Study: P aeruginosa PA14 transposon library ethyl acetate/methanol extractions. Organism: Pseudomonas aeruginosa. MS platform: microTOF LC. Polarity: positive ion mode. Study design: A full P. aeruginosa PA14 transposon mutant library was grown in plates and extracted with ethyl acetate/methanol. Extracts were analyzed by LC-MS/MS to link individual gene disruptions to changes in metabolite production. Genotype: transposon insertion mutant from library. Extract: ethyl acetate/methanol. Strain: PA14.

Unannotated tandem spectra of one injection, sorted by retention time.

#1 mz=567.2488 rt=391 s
Product m/z: 123.1139; 250.1136; 260.1621; 284.1783; 286.1772; 294.0609; 295.0625; 348.1612; 368.3308; 567.2406
Int.: 5; 6; 6; 7; 10; 100; 13; 5; 5; 24

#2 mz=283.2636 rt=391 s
Product m/z: 146.0604; 175.0691; 183.0613; 186.0548; 189.0745; 197.0985; 199.0991; 201.0743; 226.0999; 244.1716
Int.: 12; 21; 16; 100; 16; 10; 9; 11; 23; 11

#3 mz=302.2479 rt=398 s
Product m/z: 91.0506; 173.0740; 175.0627; 176.0721; 178.1163; 212.2430; 245.1793; 286.2267; 287.2253; 302.2480
Int.: 9; 7; 8; 8; 8; 9; 13; 18; 13; 100

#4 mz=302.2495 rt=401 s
Product m/z: 91.0566; 135.1119; 175.0718; 189.0661; 201.0831; 230.1562; 286.2139; 299.2180; 300.2294; 302.2486
Int.: 8; 10; 9; 6; 7; 7; 21; 7; 21; 100

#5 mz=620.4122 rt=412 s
Product m/z: 133.0750; 175.0926; 178.9341; 196.0805; 290.2023; 314.2094; 511.4745; 533.3261; 617.5016; 620.4178
Int.: 7; 9; 8; 6; 7; 5; 6; 10; 6; 100

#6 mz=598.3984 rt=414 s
Product m/z: 144.0801; 288.1750; 313.1027; 371.1876; 479.4278; 486.6986; 594.8253; 596.2869; 596.5166; 598.3991
Int.: 10; 7; 12; 8; 9; 10; 7; 28; 8; 100

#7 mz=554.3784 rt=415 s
Product m/z: 211.0838; 286.1809; 340.3264; 341.3264; 348.2810; 481.3418; 550.6393; 551.6288; 552.3779; 554.3760
Int.: 9; 10; 20; 15; 10; 10; 12; 10; 11; 100

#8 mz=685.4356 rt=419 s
Product m/z: 168.0022; 169.0107; 231.0855; 260.1627; 286.1657; 307.1758; 309.1735; 358.2361; 402.3314; 685.4264
Int.: 15; 9; 7; 15; 11; 8; 8; 8; 9; 100

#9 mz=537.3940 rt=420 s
Product m/z: 159.0718; 258.1514; 260.1626; 286.1835; 317.1987; 370.2055; 465.3250; 495.3078; 535.3146; 537.3929
Int.: 6; 5; 8; 10; 6; 6; 5; 5; 5; 100

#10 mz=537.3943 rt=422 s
Product m/z: 260.1635; 286.1825; 495.3014; 496.3008; 497.3035; 510.1930; 513.3076; 520.5536; 534.3577; 537.3934
Int.: 3; 4; 13; 5; 4; 4; 3; 4; 4; 100

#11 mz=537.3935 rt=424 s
Product m/z: 164.8645; 249.1790; 280.1716; 286.1818; 365.2818; 495.2996; 496.3018; 514.0312; 535.3949; 537.3979
Int.: 5; 6; 6; 12; 5; 24; 11; 6; 6; 100

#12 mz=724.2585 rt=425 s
Product m/z: 359.0464; 433.1265; 627.1718; 667.2136; 683.2351; 684.2396; 685.2363; 685.4371; 686.2328; 686.4465
Int.: 8; 6; 6; 13; 90; 27; 28; 100; 8; 20

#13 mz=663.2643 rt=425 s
Product m/z: 251.0439; 327.0792; 383.1548; 439.1971; 495.2683; 496.2736; 551.3298; 552.3348; 603.4562; 607.3918
Int.: 12; 18; 22; 55; 100; 19; 43; 24; 10; 40

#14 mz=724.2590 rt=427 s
Product m/z: 359.0492; 415.1098; 667.2086; 669.2140; 683.2336; 684.2420; 685.2312; 685.4382; 686.2372; 686.4374
Int.: 4; 5; 7; 3; 49; 11; 19; 100; 5; 34

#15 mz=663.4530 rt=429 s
Product m/z: 327.0782; 383.1378; 439.2019; 495.2672; 496.2661; 497.2687; 551.3289; 552.3333; 607.3939; 608.3885
Int.: 11; 41; 48; 100; 23; 7; 66; 15; 30; 14

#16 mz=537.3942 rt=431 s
Product m/z: 277.7107; 287.1801; 288.2612; 324.3334; 370.1932; 496.3498; 534.8569; 537.3946
Int.: 3; 3; 3; 2; 3; 3; 2; 100

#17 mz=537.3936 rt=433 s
Product m/z: 256.0559; 286.1812; 384.2932; 534.3022; 535.2770; 537.3922
Int.: 5; 3; 5; 3; 3; 100

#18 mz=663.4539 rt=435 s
Product m/z: 327.0754; 383.1420; 439.2043; 440.2029; 495.2668; 496.2704; 551.3296; 552.3365; 607.3914; 608.3947
Int.: 13; 40; 64; 22; 100; 34; 78; 24; 27; 15

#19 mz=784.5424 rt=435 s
Product m/z: 122.0971; 123.1041; 124.0854; 297.2156; 452.8034; 495.2535; 551.3512; 552.3499; 607.3875; 663.4525
Int.: 100; 13; 14; 5; 6; 7; 5; 7; 10; 6

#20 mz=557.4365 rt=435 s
Product m/z: 255.1297; 311.3015; 555.3586
Int.: 49; 100; 67

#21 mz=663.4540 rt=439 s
Product m/z: 383.1383; 439.2024; 440.2059; 495.2658; 496.2628; 551.3215; 552.3280; 607.3874; 608.4002; 663.4503
Int.: 50; 58; 20; 100; 20; 94; 35; 36; 14; 10

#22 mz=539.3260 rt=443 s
Product m/z: 144.0802; 151.1502; 309.1454; 441.2127; 487.4586; 497.0310; 497.2781; 498.2799; 537.4064; 539.3297
Int.: 5; 5; 5; 33; 8; 6; 100; 42; 12; 23

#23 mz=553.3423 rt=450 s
Product m/z: 90.9772; 258.1402; 298.3535; 314.1964; 441.2072; 497.2781; 498.2791; 550.6258; 551.3015; 551.6276
Int.: 5; 5; 15; 5; 26; 96; 30; 100; 6; 45

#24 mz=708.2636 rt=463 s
Product m/z: 317.0361; 333.0538; 383.0795; 651.2114; 652.2061; 653.1945; 667.2379; 668.2387; 669.2340; 670.2388
Int.: 9; 11; 11; 10; 11; 10; 100; 35; 43; 15

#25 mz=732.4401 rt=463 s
Product m/z: 158.9592; 159.0659; 240.1401; 258.1591; 426.1755; 470.2108; 526.2709; 527.2755; 676.3722; 732.4446
Int.: 7; 6; 9; 7; 7; 10; 35; 13; 15; 100

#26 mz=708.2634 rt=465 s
Product m/z: 299.0264; 333.0718; 383.1003; 405.0065; 415.1086; 417.0891; 651.2052; 667.2343; 668.2386; 669.2267
Int.: 10; 11; 9; 9; 10; 10; 14; 100; 45; 39

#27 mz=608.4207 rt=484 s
Product m/z: 129.9900; 208.2044; 270.9859; 365.1094; 413.2595; 508.4224; 539.2593; 560.6486; 569.4296; 608.4187
Int.: 1; 2; 2; 1; 2; 2; 1; 1; 2; 100

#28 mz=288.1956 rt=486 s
Product m/z: 146.0617; 174.0575; 175.0648; 176.0673; 186.0561; 187.0567; 188.0695; 189.0757; 201.0754; 286.1842
Int.: 52; 17; 68; 13; 100; 11; 14; 22; 17; 94

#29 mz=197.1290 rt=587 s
Product m/z: 126.0449; 138.9541; 156.9706; 158.9670; 174.9729; 176.0208; 179.0581; 192.9728
Int.: 11; 18; 13; 9; 100; 9; 11; 5
